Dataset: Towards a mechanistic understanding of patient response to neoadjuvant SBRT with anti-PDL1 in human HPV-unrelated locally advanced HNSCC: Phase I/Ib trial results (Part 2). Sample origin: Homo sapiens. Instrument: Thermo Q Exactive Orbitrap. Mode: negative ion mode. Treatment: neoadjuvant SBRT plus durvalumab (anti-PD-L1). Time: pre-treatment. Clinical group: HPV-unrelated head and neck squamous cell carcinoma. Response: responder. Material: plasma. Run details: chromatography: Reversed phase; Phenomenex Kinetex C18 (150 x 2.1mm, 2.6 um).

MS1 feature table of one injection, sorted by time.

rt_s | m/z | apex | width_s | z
48 | 318.885 | 6.0e4 | 4 | -
48 | 342.904 | 5.0e4 | 3 | -
48 | 326.930 | 4.4e4 | 3 | -
48 | 332.901 | 3.5e4 | 3 | -
48 | 386.873 | 3.4e4 | 3 | -
48 | 356.920 | 3.3e4 | 3 | -
48 | 358.878 | 3.3e4 | 3 | -
48 | 408.876 | 3.0e4 | 3 | -
48 | 292.882 | 2.9e4 | 3 | -
48 | 340.946 | 2.8e4 | 3 | -
48 | 276.908 | 2.7e4 | 4 | -
48 | 264.914 | 2.7e4 | 4 | -
48 | 410.891 | 2.7e4 | 2 | -
48 | 426.865 | 2.1e4 | 2 | -
48 | 394.917 | 2.1e4 | 2 | -
48 | 364.907 | 1.7e4 | 4 | -
48 | 346.917 | 1.6e4 | 2 | -
48 | 332.875 | 1.4e4 | 2 | -
48 | 316.901 | 1.3e4 | 2 | -
48 | 308.856 | 1.2e4 | 3 | -
48 | 294.879 | 1.2e4 | 4 | -
48 | 274.916 | 1.2e5 | 3 | -
48 | 248.939 | 1.1e5 | 4 | -
48 | 258.942 | 1.1e5 | 3 | -
48 | 208.921 | 5.8e4 | 4 | -
48 | 290.890 | 5.6e4 | 3 | -
48 | 272.958 | 4.4e4 | 4 | -
48 | 324.914 | 3.9e4 | 3 | -
48 | 248.913 | 3.2e4 | 4 | -
48 | 424.850 | 2.3e4 | 3 | -
48 | 304.906 | 2.0e4 | 3 | -
48 | 252.913 | 1.6e4 | 3 | -
48 | 306.898 | 1.6e4 | 4 | -
48 | 290.924 | 1.5e4 | 3 | -
49 | 250.898 | 7.2e4 | 4 | -
49 | 144.953 | 5.7e4 | 4 | -
49 | 224.895 | 5.2e4 | 4 | -
49 | 162.967 | 4.7e4 | 29 | -
49 | 94.924 | 4.3e4 | 7 | -
49 | 288.932 | 4.1e4 | 4 | -
49 | 356.862 | 3.5e4 | 3 | -
49 | 264.888 | 2.9e4 | 3 | -
49 | 158.969 | 2.1e4 | 6 | -
49 | 210.918 | 1.7e4 | 3 | -
49 | 226.892 | 1.7e4 | 4 | -
49 | 240.869 | 1.4e4 | 4 | -
49 | 396.855 | 1.3e4 | 3 | -
49 | 100.984 | 1.5e5 | 11 | -
49 | 100.963 | 1.3e5 | 7 | -
49 | 272.901 | 1.1e5 | 4 | -
49 | 188.938 | 1.1e5 | 5 | -
49 | 204.970 | 1.0e5 | 5 | -
49 | 114.979 | 8.4e4 | 6 | -
49 | 256.927 | 8.2e4 | 3 | -
49 | 166.935 | 8.0e4 | 6 | -
49 | 168.951 | 7.1e4 | 5 | -
49 | 92.927 | 6.6e4 | 7 | -
49 | 288.875 | 6.1e4 | 4 | -
49 | 150.961 | 5.8e4 | 5 | -
49 | 74.960 | 5.6e4 | 11 | -
49 | 144.974 | 5.6e4 | 4 | -
49 | 340.888 | 5.6e4 | 3 | -
49 | 118.950 | 5.5e4 | 6 | -
49 | 222.902 | 5.5e4 | 4 | -
49 | 262.872 | 5.2e4 | 5 | -
49 | 312.893 | 4.8e4 | 3 | -
49 | 71.012 | 4.5e4 | 28 | -
49 | 160.948 | 4.5e4 | 5 | -
49 | 296.919 | 4.1e4 | 3 | -
49 | 164.977 | 3.5e4 | 4 | -
49 | 366.844 | 2.9e4 | 4 | -
49 | 230.947 | 2.8e4 | 4 | -
49 | 186.938 | 2.8e4 | 6 | -
49 | 328.867 | 2.8e4 | 3 | -
49 | 246.898 | 2.8e4 | 4 | -
49 | 432.816 | 2.7e4 | 3 | -
49 | 334.896 | 2.6e4 | 3 | -
49 | 76.957 | 2.5e4 | 7 | -
49 | 142.948 | 2.4e4 | 5 | -
49 | 134.924 | 2.4e4 | 6 | -
49 | 264.869 | 2.4e4 | 4 | -
49 | 192.949 | 2.3e4 | 4 | -
49 | 286.890 | 2.3e4 | 4 | -
49 | 318.838 | 2.2e4 | 4 | -
49 | 378.865 | 2.2e4 | 3 | -
49 | 380.881 | 2.1e4 | 3 | -
49 | 115.000 | 2.1e4 | 6 | -
49 | 368.835 | 1.9e4 | 3 | -
49 | 354.904 | 1.9e4 | 3 | -
49 | 330.859 | 1.8e4 | 3 | -
49 | 132.922 | 1.8e4 | 7 | -
49 | 349.005 | 1.8e4 | 17 | -
49 | 224.915 | 1.7e4 | 4 | -
49 | 394.839 | 1.6e4 | 3 | -
49 | 338.930 | 1.6e4 | 3 | -
49 | 370.879 | 1.6e4 | 3 | -
49 | 342.883 | 1.5e4 | 4 | -
49 | 129.016 | 1.5e4 | 7 | -
49 | 280.843 | 1.5e4 | 5 | -
49 | 176.975 | 1.5e4 | 2 | -
49 | 362.891 | 1.5e4 | 2 | -
49 | 242.905 | 1.4e4 | 5 | -
49 | 182.909 | 1.4e4 | 6 | -
49 | 246.921 | 1.4e4 | 3 | -
49 | 138.998 | 1.4e4 | 6 | -
49 | 208.926 | 1.4e4 | 3 | -
49 | 280.861 | 1.4e4 | 3 | -
49 | 202.912 | 1.4e4 | 5 | -
49 | 448.790 | 1.4e4 | 3 | -
49 | 373.002 | 1.3e4 | 3 | -
49 | 156.964 | 1.3e4 | 6 | -
49 | 120.947 | 1.3e4 | 4 | -
49 | 262.929 | 1.2e4 | 4 | -
49 | 124.982 | 1.2e4 | 5 | -
49 | 130.974 | 1.2e4 | 5 | -
49 | 184.950 | 1.1e4 | 8 | -
49 | 123.979 | 1.1e4 | 13 | -
49 | 86.984 | 1.1e4 | 2 | -
49 | 88.976 | 1.1e4 | 4 | -
49 | 400.868 | 1.1e4 | 3 | -
49 | 462.827 | 1.1e4 | 2 | -
49 | 200.923 | 1.1e4 | 7 | -
49 | 161.099 | 1.0e4 | 12 | -
49 | 246.904 | 1.0e4 | 3 | -
49 | 102.961 | 8.4e3 | 10 | -
50 | 244.906 | 1.7e5 | 5 | -
50 | 178.933 | 1.7e5 | 5 | -
50 | 204.913 | 1.6e5 | 6 | -
50 | 228.931 | 1.3e5 | 4 | -
50 | 220.887 | 1.1e5 | 6 | -
50 | 180.925 | 1.0e5 | 5 | -
50 | 220.944 | 8.4e4 | 5 | -
50 | 260.880 | 7.9e4 | 5 | -
50 | 196.899 | 7.7e4 | 6 | -
50 | 310.878 | 6.9e4 | 4 | -
50 | 326.851 | 6.2e4 | 4 | -
50 | 122.966 | 5.8e4 | 6 | -
50 | 286.916 | 5.0e4 | 4 | -
50 | 350.870 | 4.0e4 | 4 | -
50 | 180.951 | 4.0e4 | 6 | -
50 | 302.864 | 3.6e4 | 5 | -
50 | 182.922 | 3.4e4 | 5 | -
50 | 294.904 | 3.3e4 | 4 | -
50 | 278.846 | 3.2e4 | 4 | -
50 | 220.918 | 3.0e4 | 5 | -
50 | 270.942 | 2.9e4 | 5 | -
50 | 222.936 | 2.7e4 | 5 | -
50 | 198.897 | 2.7e4 | 6 | -
50 | 194.907 | 2.5e4 | 5 | -
50 | 416.842 | 2.5e4 | 4 | -
50 | 326.909 | 2.5e4 | 4 | -
50 | 212.873 | 2.4e4 | 6 | -
50 | 302.890 | 2.4e4 | 4 | -
50 | 383.987 | 2.3e4 | 13 | -
50 | 240.889 | 2.3e4 | 6 | -
50 | 238.910 | 2.1e4 | 5 | -
50 | 90.934 | 2.1e4 | 4 | -
50 | 200.954 | 2.1e4 | 9 | -
50 | 176.983 | 1.9e4 | 13 | -
50 | 167.043 | 1.8e4 | 6 | -
50 | 236.861 | 1.7e4 | 6 | -
50 | 222.885 | 1.7e4 | 10 | -
50 | 385.957 | 1.6e4 | 13 | -
50 | 342.825 | 1.6e4 | 4 | -
50 | 180.931 | 1.6e4 | 7 | -
50 | 310.935 | 1.6e4 | 3 | -
50 | 284.899 | 1.6e4 | 4 | -
50 | 216.928 | 1.6e4 | 8 | -
50 | 276.853 | 1.5e4 | 5 | -
50 | 304.849 | 1.5e4 | 4 | -
50 | 143.914 | 1.5e4 | 11 | -
50 | 214.866 | 1.4e4 | 6 | -
50 | 198.892 | 1.4e4 | 6 | -
50 | 278.903 | 1.4e4 | 4 | -
50 | 200.889 | 1.3e4 | 5 | -
50 | 226.931 | 1.3e4 | 4 | -
50 | 392.881 | 1.2e4 | 3 | -
50 | 304.861 | 1.2e4 | 3 | -
50 | 409.975 | 1.2e4 | 8 | -
50 | 216.863 | 1.1e4 | 6 | -
50 | 254.858 | 1.1e4 | 5 | -
50 | 171.498 | 1.1e4 | 4 | -
51 | 66.008 | 4.0e4 | 39 | -
51 | 138.940 | 3.5e4 | 7 | -
51 | 182.988 | 2.3e4 | 10 | -
51 | 168.972 | 1.9e4 | 10 | -
51 | 182.930 | 4.0e4 | 6 | -
51 | 166.956 | 3.6e4 | 6 | -
51 | 158.943 | 2.0e4 | 12 | -
51 | 187.009 | 1.8e4 | 12 | -
51 | 156.907 | 1.4e4 | 11 | -
51 | 136.961 | 1.3e4 | 11 | -
51 | 105.018 | 1.2e4 | 28 | -
51 | 174.917 | 1.1e4 | 10 | -
51 | 156.954 | 8.1e3 | 6 | -
52 | 154.927 | 3.0e4 | 13 | -
52 | 366.985 | 1.4e4 | 12 | -
52 | 194.876 | 6.8e3 | 8 | -
52 | 248.054 | 4.6e4 | 3 | -
52 | 218.022 | 2.3e4 | 2 | -
